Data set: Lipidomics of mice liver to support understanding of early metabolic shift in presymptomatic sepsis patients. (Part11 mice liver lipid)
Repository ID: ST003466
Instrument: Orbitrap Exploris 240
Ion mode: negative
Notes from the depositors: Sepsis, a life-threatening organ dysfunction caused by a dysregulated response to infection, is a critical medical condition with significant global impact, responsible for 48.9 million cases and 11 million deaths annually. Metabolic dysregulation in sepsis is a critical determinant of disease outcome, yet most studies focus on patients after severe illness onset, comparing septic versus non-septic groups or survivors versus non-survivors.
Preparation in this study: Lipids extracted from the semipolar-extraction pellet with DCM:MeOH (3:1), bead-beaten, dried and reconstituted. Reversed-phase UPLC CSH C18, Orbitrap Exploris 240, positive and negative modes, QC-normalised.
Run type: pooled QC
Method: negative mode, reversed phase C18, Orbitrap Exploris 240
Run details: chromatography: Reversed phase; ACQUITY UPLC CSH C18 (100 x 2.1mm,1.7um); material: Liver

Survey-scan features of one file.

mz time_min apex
845.146 6.04 4.8e6
786.507 6.04 3.9e6
850.560 6.05 8.2e6
797.165 6.05 6.2e6
824.544 6.05 2.8e6
746.169 6.05 2.3e6
719.149 6.05 2.3e6
966.104 6.06 1.7e6
976.133 6.07 1.5e6
729.178 6.08 1.3e8
521.082 6.08 1.8e7
611.133 6.08 1.3e7
593.122 6.08 4.0e6
947.178 6.10 1.9e7
949.177 6.10 1.3e7
951.176 6.10 4.0e6
867.187 6.11 1.2e7
736.492 6.11 2.6e6
877.215 6.13 2.3e8
239.060 6.13 1.3e8
223.028 6.13 6.6e7
313.078 6.13 6.1e7
241.056 6.13 1.3e7
224.027 6.13 8.2e6
297.047 6.13 7.6e6
903.211 6.13 3.8e6
894.205 6.13 3.6e6
240.059 6.14 1.9e7
202.079 6.14 7.8e6
225.025 6.14 6.2e6
940.161 6.14 2.4e6
203.087 6.14 2.2e6
298.047 6.14 1.6e6
948.179 6.15 1.6e7
950.177 6.15 7.9e6
387.097 6.15 5.4e6
893.154 6.15 5.0e6
894.155 6.15 4.6e6
939.161 6.15 2.3e6
958.072 6.16 2.0e6
803.104 6.16 1.8e6
897.203 6.16 1.7e6
719.149 6.27 1.7e7
828.095 6.27 1.9e6
683.172 6.28 3.9e7
746.168 6.28 6.2e6
611.133 6.28 4.9e6
818.066 6.28 2.6e6
639.127 6.28 2.0e6
729.178 6.29 2.2e8
593.122 6.29 8.7e7
826.560 6.29 1.7e7
799.141 6.29 1.3e7
521.083 6.29 7.3e6
894.548 6.29 1.8e6
797.165 6.30 1.2e7
817.157 6.32 6.0e6
727.108 6.32 3.1e6
893.155 6.33 3.4e6
933.126 6.34 2.1e6
712.492 6.37 1.6e6
206.973 6.40 2.9e6
773.069 6.48 3.3e6
809.038 6.48 2.5e6
799.139 6.50 3.2e7
762.507 6.50 3.4e6
755.175 6.50 3.0e6
746.168 6.51 7.9e6
797.165 6.51 7.8e6
567.089 6.51 1.6e6
719.149 6.52 1.5e7
202.079 6.52 7.7e6
521.082 6.52 5.2e6
810.035 6.52 3.8e6
808.037 6.52 3.7e6
775.066 6.52 2.7e6
732.177 6.52 2.4e6
661.108 6.52 2.2e6
593.122 6.53 4.9e8
683.172 6.54 8.1e7
639.127 6.54 3.5e7
818.066 6.54 9.2e6
800.545 6.54 2.7e6
203.087 6.55 1.9e6
595.072 6.55 1.9e6
523.081 6.55 1.8e6
828.095 6.59 1.5e7
546.189 6.62 2.0e6
591.329 6.63 1.5e6
547.322 6.63 1.5e6
206.973 6.69 7.5e6
747.565 6.71 3.4e6
939.161 6.72 5.0e6
223.028 6.72 1.6e6
877.214 6.73 2.1e6
313.078 6.73 1.6e6
817.157 6.75 8.5e6
727.107 6.75 4.1e6
980.517 6.75 1.8e6
850.560 6.76 6.7e7
918.547 6.76 3.5e6
738.507 6.78 3.4e6
893.155 6.82 1.4e7
803.104 6.82 4.5e6
1007.148 6.87 1.8e6
876.575 6.97 1.0e7
256.955 6.97 1.5e6
834.528 6.99 4.3e6
210.950 6.99 1.6e6
887.193 7.14 1.1e7
776.544 7.14 3.3e6
817.158 7.20 2.3e6
885.549 7.24 4.1e7
826.560 7.27 4.7e7
762.508 7.28 6.3e7
803.196 7.29 1.6e6
894.547 7.31 1.7e6
830.495 7.32 2.1e6
932.104 7.44 4.4e6
896.186 7.44 2.7e6
852.575 7.45 1.2e7
869.165 7.45 7.2e6
947.181 7.45 7.1e6
903.153 7.45 3.5e6
810.528 7.48 4.0e6
788.523 7.49 1.8e7
743.139 7.50 2.2e8
789.144 7.50 1.4e7
833.189 7.51 1.8e7
815.178 7.51 4.5e6
653.087 7.51 1.7e6
817.156 7.53 1.3e7
727.108 7.53 7.7e6
202.079 7.53 4.2e6
803.196 7.55 1.3e7
802.560 7.57 1.1e8
757.191 7.58 1.7e6
870.547 7.60 3.8e6
593.122 7.60 2.7e6
667.141 7.62 6.8e7
595.101 7.62 3.1e7
713.146 7.62 1.1e7
505.051 7.62 1.8e6
932.518 7.63 2.1e6
871.184 7.63 1.7e6
871.551 7.64 2.0e6
902.113 7.65 3.4e6
873.157 7.67 4.6e6
793.169 7.67 1.8e6
206.973 7.73 6.0e6
843.167 7.77 2.0e6
828.576 7.82 1.8e7
743.139 7.82 1.2e7
833.189 7.82 3.7e6
567.088 7.82 3.7e6
521.083 7.82 2.1e6
738.508 7.83 3.5e7
879.194 7.83 2.7e6
893.155 7.83 1.5e6
806.495 7.85 2.2e6
1050.152 7.91 3.0e6
1040.122 7.91 2.7e6
1032.091 7.96 1.5e6
1021.197 7.97 1.5e7
941.205 7.99 9.7e6
977.230 7.99 2.7e6
298.046 7.99 1.7e6
313.078 8.00 6.3e7
943.204 8.00 1.1e7
387.097 8.00 7.2e6
224.027 8.00 3.7e6
316.075 8.00 1.5e6
951.234 8.01 1.8e8
239.060 8.01 4.2e7
223.028 8.01 2.7e7
297.047 8.01 8.0e6
240.059 8.01 5.7e6
241.056 8.01 4.2e6
225.025 8.01 2.7e6
1019.222 8.01 2.3e6
507.121 8.02 2.6e6
669.119 8.02 1.9e6
315.075 8.03 8.5e6
968.224 8.03 4.8e6
461.116 8.04 4.5e6
579.070 8.04 1.5e6
832.510 8.06 2.5e6
764.523 8.07 2.5e7
202.079 8.07 4.5e6
887.564 8.09 1.6e6
815.178 8.12 4.7e6
797.603 8.12 2.2e6
833.189 8.13 1.9e7
743.139 8.14 1.8e8
789.144 8.14 1.5e7
871.163 8.14 8.1e6
896.185 8.14 3.4e6
932.105 8.15 4.2e6
924.079 8.15 1.9e6
947.181 8.16 8.6e6
